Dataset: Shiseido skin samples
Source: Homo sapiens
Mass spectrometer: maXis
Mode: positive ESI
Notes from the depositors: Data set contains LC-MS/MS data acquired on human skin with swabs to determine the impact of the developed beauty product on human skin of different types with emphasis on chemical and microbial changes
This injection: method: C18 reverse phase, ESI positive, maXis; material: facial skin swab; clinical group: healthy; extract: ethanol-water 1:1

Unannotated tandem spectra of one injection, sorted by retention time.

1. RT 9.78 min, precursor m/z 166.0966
pico 124.0863 intens. 66, pico 126.0719 intens. 84, pico 148.0948 intens. 100

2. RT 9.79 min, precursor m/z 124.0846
pico 84.0445 intens. 1, pico 105.9503 intens. 1, pico 124.0856 intens. 100

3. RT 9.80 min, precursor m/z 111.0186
pico 110.0699 intens. 100, pico 111.0596 intens. 31

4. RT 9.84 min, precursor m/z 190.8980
pico 82.9280 intens. 89, pico 149.9335 intens. 80, pico 174.0926 intens. 100

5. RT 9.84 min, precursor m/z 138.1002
pico 97.0819 intens. 37, pico 138.1004 intens. 100

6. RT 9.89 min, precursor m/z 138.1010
pico 137.1043 intens. 100, pico 138.1065 intens. 55

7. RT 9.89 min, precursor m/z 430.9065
pico 121.9563 intens. 11, pico 158.9636 intens. 70, pico 226.9472 intens. 100, pico 227.9575 intens. 13, pico 265.1100 intens. 16, pico 294.9396 intens. 29, pico 298.2842 intens. 9, pico 362.9465 intens. 16
pico 429.2354 intens. 10, pico 429.2783 intens. 8

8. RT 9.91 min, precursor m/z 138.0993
pico 96.0795 intens. 16, pico 98.0939 intens. 14, pico 138.0993 intens. 100

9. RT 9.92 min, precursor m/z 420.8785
pico 169.0459 intens. 18, pico 216.9206 intens. 100, pico 226.9476 intens. 56, pico 280.9129 intens. 18, pico 284.8233 intens. 16, pico 284.9055 intens. 18, pico 352.8985 intens. 15, pico 353.8945 intens. 17
pico 376.9050 intens. 22, pico 419.2643 intens. 17

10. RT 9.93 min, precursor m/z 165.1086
pico 81.0709 intens. 14, pico 123.0694 intens. 9, pico 123.0890 intens. 10, pico 124.0852 intens. 41, pico 125.0662 intens. 7, pico 125.0873 intens. 11, pico 126.0854 intens. 7, pico 148.0828 intens. 2
pico 165.1107 intens. 100

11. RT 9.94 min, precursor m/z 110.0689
pico 93.0475 intens. 7, pico 110.0711 intens. 100

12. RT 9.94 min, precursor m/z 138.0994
pico 137.0724 intens. 6, pico 137.1111 intens. 18, pico 138.0526 intens. 5, pico 138.1024 intens. 100, pico 138.1281 intens. 11

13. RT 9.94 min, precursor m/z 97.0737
pico 97.0762 intens. 100

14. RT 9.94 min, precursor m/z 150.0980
pico 133.0769 intens. 17, pico 150.0998 intens. 100

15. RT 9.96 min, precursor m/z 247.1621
pico 120.9722 intens. 6, pico 124.0874 intens. 100, pico 125.0899 intens. 20, pico 149.0902 intens. 6, pico 164.9224 intens. 9, pico 165.1130 intens. 10, pico 189.1139 intens. 13, pico 206.1348 intens. 6
pico 225.9342 intens. 6, pico 247.1625 intens. 49

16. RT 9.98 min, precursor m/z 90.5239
pico 79.0167 intens. 35, pico 87.9282 intens. 6, pico 88.0227 intens. 100

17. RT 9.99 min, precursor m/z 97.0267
pico 79.0000 intens. 87, pico 89.5061 intens. 100

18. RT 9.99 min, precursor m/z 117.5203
pico 82.0179 intens. 31, pico 98.9402 intens. 46, pico 99.0087 intens. 43, pico 100.0223 intens. 100, pico 104.9577 intens. 48

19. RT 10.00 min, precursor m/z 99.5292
pico 77.9962 intens. 8, pico 79.0171 intens. 35, pico 80.0155 intens. 12, pico 87.0017 intens. 23, pico 88.0051 intens. 15, pico 88.0226 intens. 100, pico 96.0091 intens. 26, pico 97.0081 intens. 28
pico 97.0280 intens. 92, pico 98.0097 intens. 10

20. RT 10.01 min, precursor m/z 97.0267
pico 78.9958 intens. 66, pico 87.0038 intens. 100, pico 94.9410 intens. 29

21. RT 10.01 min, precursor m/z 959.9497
pico 609.2773 intens. 4, pico 657.9551 intens. 4, pico 680.7418 intens. 5, pico 771.7813 intens. 5, pico 832.4897 intens. 10, pico 833.9648 intens. 7, pico 878.4935 intens. 6, pico 907.4843 intens. 5
pico 923.0253 intens. 5, pico 959.9596 intens. 100
